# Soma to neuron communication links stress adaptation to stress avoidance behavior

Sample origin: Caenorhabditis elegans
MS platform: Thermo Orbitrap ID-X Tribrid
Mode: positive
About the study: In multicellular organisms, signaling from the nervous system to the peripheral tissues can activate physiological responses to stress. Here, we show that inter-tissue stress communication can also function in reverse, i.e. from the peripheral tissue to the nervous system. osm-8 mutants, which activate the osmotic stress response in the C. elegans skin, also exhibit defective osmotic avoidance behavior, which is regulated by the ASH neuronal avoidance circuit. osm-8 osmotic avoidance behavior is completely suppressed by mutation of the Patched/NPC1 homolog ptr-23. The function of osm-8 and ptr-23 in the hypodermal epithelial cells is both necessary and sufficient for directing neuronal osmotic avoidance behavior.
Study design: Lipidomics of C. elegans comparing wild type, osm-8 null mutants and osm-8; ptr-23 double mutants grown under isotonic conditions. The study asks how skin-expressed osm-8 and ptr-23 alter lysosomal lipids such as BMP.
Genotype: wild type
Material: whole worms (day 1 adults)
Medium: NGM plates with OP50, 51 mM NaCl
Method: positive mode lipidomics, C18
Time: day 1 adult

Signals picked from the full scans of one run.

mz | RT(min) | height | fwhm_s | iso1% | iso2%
740.5206 | 9.19 | 6.2e5 | 11 | 43 | -
1474.0846 | 9.19 | 5.8e5 | 8 | 89 | 42
776.5914 | 9.19 | 3.4e5 | 9 | 42 | -
376.2329 | 9.19 | 2.9e5 | 30 | - | -
360.2380 | 9.19 | 1.9e5 | 26 | - | -
586.5405 | 9.22 | 8.9e5 | 9 | 35 | -
836.5917 | 9.22 | 5.7e5 | 9 | 53 | -
664.4940 | 9.22 | 3.7e5 | 9 | 37 | -
800.5196 | 9.22 | 3.6e5 | 8 | 52 | -
406.2434 | 9.22 | 2.7e5 | 24 | - | -
439.4508 | 9.22 | 2.6e5 | 9 | - | -
420.2591 | 9.22 | 2.5e5 | 26 | - | -
823.5954 | 9.22 | 2.2e5 | 6 | 44 | -
334.2224 | 9.22 | 1.9e5 | 26 | - | -
712.4910 | 9.24 | 1.5e6 | 9 | 46 | 14
754.5379 | 9.24 | 1.1e6 | 9 | 50 | -
614.5718 | 9.24 | 2.2e5 | 12 | 45 | -
885.5480 | 9.27 | 5.9e5 | 6 | 43 | 21
625.5190 | 9.27 | 3.3e5 | 8 | 44 | -
336.2016 | 9.27 | 2.9e5 | 32 | - | -
930.6059 | 9.27 | 2.7e5 | 6 | - | -
719.5693 | 9.27 | 2.4e5 | 8 | 55 | -
864.6214 | 9.29 | 1.5e6 | 29 | 60 | 18
405.4453 | 9.32 | 1.6e6 | 8 | 37 | -
738.5067 | 9.32 | 1.6e6 | 9 | 57 | -
588.5561 | 9.32 | 1.2e6 | 8 | 31 | 11
890.6379 | 9.32 | 8.3e5 | 9 | 55 | 20
688.4909 | 9.32 | 6.6e5 | 9 | - | -
716.5226 | 9.32 | 3.9e5 | 11 | 51 | -
423.4559 | 9.32 | 3.4e5 | 6 | - | -
616.5875 | 9.32 | 3.4e5 | 8 | 49 | -
854.5663 | 9.34 | 1.2e6 | 9 | 51 | 14
571.5294 | 9.34 | 1.2e6 | 8 | 40 | 9
1274.0034 | 9.34 | 4.9e5 | 9 | 85 | 38
1235.9867 | 9.34 | 2.6e5 | 6 | 63 | -
554.4414 | 9.37 | 6.6e5 | 6 | 39 | -
652.4934 | 9.37 | 5.0e5 | 11 | 42 | -
585.5085 | 9.37 | 4.0e5 | 8 | - | -
768.4945 | 9.37 | 1.9e5 | 6 | - | -
802.5358 | 9.39 | 1.0e6 | 9 | 46 | -
764.5225 | 9.39 | 1.0e6 | 11 | 49 | -
407.4246 | 9.39 | 9.2e5 | 8 | 29 | -
806.6081 | 9.39 | 8.2e5 | 8 | - | -
442.4616 | 9.39 | 4.7e5 | 9 | 35 | -
839.6102 | 9.39 | 3.8e5 | 6 | - | -
806.6466 | 9.47 | 8.1e5 | 11 | 41 | -
806.4769 | 9.47 | 5.4e5 | 12 | - | -
893.6729 | 9.47 | 3.0e5 | 15 | 78 | -
726.5059 | 9.49 | 8.8e5 | 11 | - | -
907.6866 | 9.49 | 3.6e5 | 11 | 48 | -
806.6187 | 9.52 | 2.6e6 | 14 | 55 | -
806.5047 | 9.52 | 1.0e6 | 12 | 61 | -
806.6611 | 9.52 | 5.8e5 | 11 | 38 | -
818.0604 | 9.52 | 4.2e5 | 12 | - | -
427.4146 | 9.52 | 2.9e5 | 8 | - | -
923.6838 | 9.52 | 1.9e5 | 24 | - | -
1220.3415 | 9.55 | 5.0e5 | 11 | 94 | -
742.5382 | 9.55 | 3.2e5 | 14 | - | -
844.5252 | 9.55 | 2.5e5 | 17 | 55 | -
1494.0531 | 9.57 | 8.5e5 | 8 | 82 | 48
1456.0375 | 9.57 | 2.6e5 | 6 | - | -
650.4755 | 9.60 | 7.4e5 | 8 | 32 | -
811.5596 | 9.67 | 2.1e5 | 8 | - | -
1450.0840 | 9.70 | 5.5e5 | 6 | 95 | 50
745.5127 | 9.70 | 2.2e5 | 8 | - | -
781.0533 | 9.70 | 1.9e5 | 6 | - | -
766.5366 | 9.72 | 1.7e6 | 17 | - | -
759.5868 | 9.72 | 1.5e6 | 8 | 49 | 11
816.5509 | 9.72 | 1.4e6 | 11 | 51 | -
852.6217 | 9.72 | 6.8e5 | 9 | - | -
802.6062 | 9.72 | 6.6e5 | 11 | 46 | 21
744.5094 | 9.72 | 4.9e5 | 9 | 32 | -
794.5202 | 9.72 | 4.7e5 | 8 | - | -
368.3885 | 9.72 | 4.5e5 | 8 | - | -
794.6073 | 9.72 | 4.0e5 | 8 | - | -
570.5472 | 9.72 | 3.4e5 | 8 | 54 | -
742.5607 | 9.72 | 3.0e5 | 9 | 47 | -
728.5166 | 9.72 | 2.1e5 | 9 | 40 | -
819.5726 | 9.75 | 3.5e5 | 15 | - | -
1462.0853 | 9.75 | 3.0e5 | 9 | 101 | 39
782.6054 | 9.77 | 5.2e5 | 12 | - | -
820.5848 | 9.80 | 2.4e6 | 12 | 60 | 15
804.5509 | 9.80 | 2.3e6 | 18 | 47 | -
754.5378 | 9.80 | 1.3e6 | 11 | 51 | -
740.5202 | 9.80 | 4.2e5 | 9 | 48 | -
783.6201 | 9.80 | 2.6e5 | 17 | - | -
714.5068 | 9.82 | 1.8e6 | 9 | 41 | 10
767.5398 | 9.82 | 8.0e5 | 17 | - | -
841.6252 | 9.82 | 5.8e5 | 11 | - | -
436.3420 | 9.82 | 2.5e5 | 21 | - | -
1458.0530 | 9.82 | 2.3e5 | 9 | 76 | 39
676.4909 | 9.85 | 2.2e6 | 9 | 39 | 8
346.2223 | 9.88 | 2.9e5 | 26 | 26 | -
854.5662 | 9.90 | 1.8e6 | 14 | 55 | 15
890.6376 | 9.90 | 1.1e6 | 14 | 59 | 19
814.5353 | 9.90 | 9.7e5 | 9 | 44 | -
850.6062 | 9.90 | 7.7e5 | 9 | 48 | -
837.6115 | 9.90 | 3.3e5 | 9 | 52 | -
602.5352 | 9.90 | 2.8e5 | 8 | 33 | -
879.6578 | 9.90 | 2.5e5 | 9 | 55 | -
698.4988 | 9.93 | 5.4e5 | 8 | 36 | -
726.5296 | 9.93 | 2.0e5 | 8 | 48 | -
742.5380 | 9.95 | 4.0e5 | 11 | 45 | -
406.2435 | 9.95 | 2.4e5 | 29 | - | -
790.5379 | 9.98 | 5.7e5 | 9 | 55 | -
420.2591 | 9.98 | 2.2e5 | 23 | - | -
688.4908 | 10.00 | 6.5e5 | 9 | 43 | -
858.6001 | 10.00 | 3.3e5 | 9 | 69 | -
418.2434 | 10.00 | 1.9e5 | 33 | - | -
726.5068 | 10.03 | 2.6e6 | 12 | 44 | 11
778.5363 | 10.03 | 4.8e5 | 11 | 54 | -
814.6072 | 10.03 | 3.0e5 | 9 | 66 | 19
1470.0521 | 10.03 | 2.2e5 | 11 | 97 | -
1476.0964 | 10.03 | 2.1e5 | 12 | 62 | -
640.5877 | 10.03 | 1.9e5 | 9 | 40 | -
703.5746 | 10.05 | 1.4e6 | 9 | 49 | 9
1488.0998 | 10.05 | 1.3e6 | 8 | 101 | 51
706.5383 | 10.05 | 7.9e5 | 9 | 40 | 10
802.6060 | 10.05 | 7.6e5 | 9 | 45 | 14
1494.0529 | 10.05 | 4.0e5 | 8 | 89 | -
759.5622 | 10.05 | 3.5e5 | 9 | - | -
760.4880 | 10.05 | 3.4e5 | 9 | 50 | -
1464.0064 | 10.05 | 2.1e5 | 8 | 126 | 41
1482.0530 | 10.08 | 1.4e6 | 8 | 85 | 43
1476.0060 | 10.08 | 9.3e5 | 6 | 105 | 53
730.5380 | 10.10 | 1.4e6 | 9 | 41 | -
840.6216 | 10.10 | 1.3e6 | 14 | 48 | 18
780.5534 | 10.10 | 1.2e6 | 11 | 42 | -
841.5692 | 10.10 | 6.0e5 | 8 | 46 | -
782.5078 | 10.10 | 2.3e5 | 11 | 34 | -
427.2511 | 10.13 | 3.9e5 | 11 | 20 | 13
604.3697 | 10.13 | 3.5e5 | 11 | 59 | -
587.3434 | 10.13 | 2.9e5 | 9 | 48 | -
783.5241 | 10.13 | 2.2e5 | 11 | - | -
786.5034 | 10.15 | 4.4e5 | 11 | 60 | -
764.5677 | 10.15 | 2.8e5 | 9 | - | -
735.6006 | 10.18 | 6.2e5 | 9 | 43 | -
794.5064 | 10.18 | 3.0e5 | 12 | - | -
911.6837 | 10.18 | 1.9e5 | 11 | 43 | 28
758.5644 | 10.20 | 1.9e6 | 20 | 47 | 13
794.5197 | 10.20 | 8.2e5 | 11 | 41 | -
794.5299 | 10.20 | 2.8e5 | 15 | - | -
816.5506 | 10.23 | 1.8e6 | 12 | 46 | -
852.6216 | 10.23 | 1.4e6 | 12 | 53 | 17
704.5249 | 10.25 | 2.8e5 | 8 | 50 | -
881.6736 | 10.25 | 1.9e5 | 11 | 50 | -
683.4638 | 10.28 | 1.9e5 | 8 | 68 | -
734.5600 | 10.31 | 7.3e5 | 9 | - | -
828.6220 | 10.31 | 6.1e5 | 9 | - | -
818.5692 | 10.31 | 5.2e5 | 9 | - | -
742.5294 | 10.31 | 2.8e5 | 18 | - | -
770.5225 | 10.31 | 2.6e5 | 11 | - | -
752.5221 | 10.33 | 2.1e6 | 12 | 47 | -
1496.0664 | 10.33 | 2.5e5 | 26 | 78 | 57
1473.0720 | 10.36 | 3.2e5 | 9 | 61 | -
664.4911 | 10.38 | 1.3e6 | 8 | 34 | 10
714.5066 | 10.38 | 1.1e6 | 12 | 50 | 14
858.5993 | 10.38 | 4.6e5 | 14 | 51 | 25
808.5201 | 10.38 | 3.9e5 | 14 | 58 | 48
808.6622 | 10.38 | 2.8e5 | 9 | - | -
808.5458 | 10.41 | 1.2e6 | 9 | 41 | -
808.6344 | 10.41 | 1.0e6 | 11 | 51 | -
733.5851 | 10.41 | 6.6e5 | 9 | 45 | -
726.5072 | 10.41 | 5.0e5 | 11 | 47 | 16
895.6891 | 10.41 | 3.1e5 | 14 | 60 | -
866.6375 | 10.43 | 2.3e6 | 14 | 54 | 15
819.5732 | 10.43 | 5.0e5 | 14 | 82 | -
1223.8669 | 10.43 | 2.7e5 | 8 | 120 | -
925.6986 | 10.43 | 2.1e5 | 12 | 51 | -
909.7059 | 10.43 | 1.9e5 | 12 | 61 | -
740.5224 | 10.46 | 2.4e6 | 18 | 47 | -
706.5379 | 10.46 | 1.1e6 | 9 | 47 | 11
851.6334 | 10.46 | 2.4e5 | 8 | - | -
846.5394 | 10.46 | 2.3e5 | 9 | 44 | -
730.5376 | 10.48 | 6.7e5 | 9 | 42 | -
808.6238 | 10.48 | 6.4e5 | 17 | 72 | -
746.6509 | 10.48 | 5.5e5 | 8 | 38 | -
1484.0683 | 10.48 | 5.1e5 | 9 | 106 | -
790.5742 | 10.48 | 2.0e5 | 8 | 79 | -
768.5535 | 10.51 | 1.5e6 | 8 | 47 | -
421.4402 | 10.51 | 7.2e5 | 8 | 27 | -
439.4507 | 10.51 | 4.0e5 | 8 | 32 | -
770.6058 | 10.53 | 7.7e5 | 14 | 70 | -
1446.0523 | 10.53 | 4.1e5 | 9 | 121 | 47
817.5518 | 10.53 | 2.5e5 | 15 | - | -
441.4300 | 10.56 | 2.5e6 | 8 | 24 | 5
805.5726 | 10.56 | 2.9e5 | 9 | - | -
732.5188 | 10.56 | 2.1e5 | 12 | - | -
790.5377 | 10.58 | 1.1e6 | 11 | 58 | -
857.6749 | 10.58 | 2.5e5 | 12 | 63 | -
871.6889 | 10.58 | 2.2e5 | 11 | 57 | -
1464.0998 | 10.61 | 7.4e5 | 12 | 92 | 45
770.5087 | 10.61 | 3.7e5 | 14 | 56 | -
782.0596 | 10.61 | 3.5e5 | 11 | - | -
852.6214 | 10.61 | 3.3e5 | 26 | 46 | -
1470.1925 | 10.63 | 2.3e5 | 9 | 100 | 41
690.5069 | 10.66 | 7.0e5 | 9 | 40 | -
737.6403 | 10.66 | 6.7e5 | 9 | - | -
760.6272 | 10.66 | 4.0e5 | 9 | 43 | -
828.6217 | 10.69 | 1.5e6 | 17 | 53 | 18
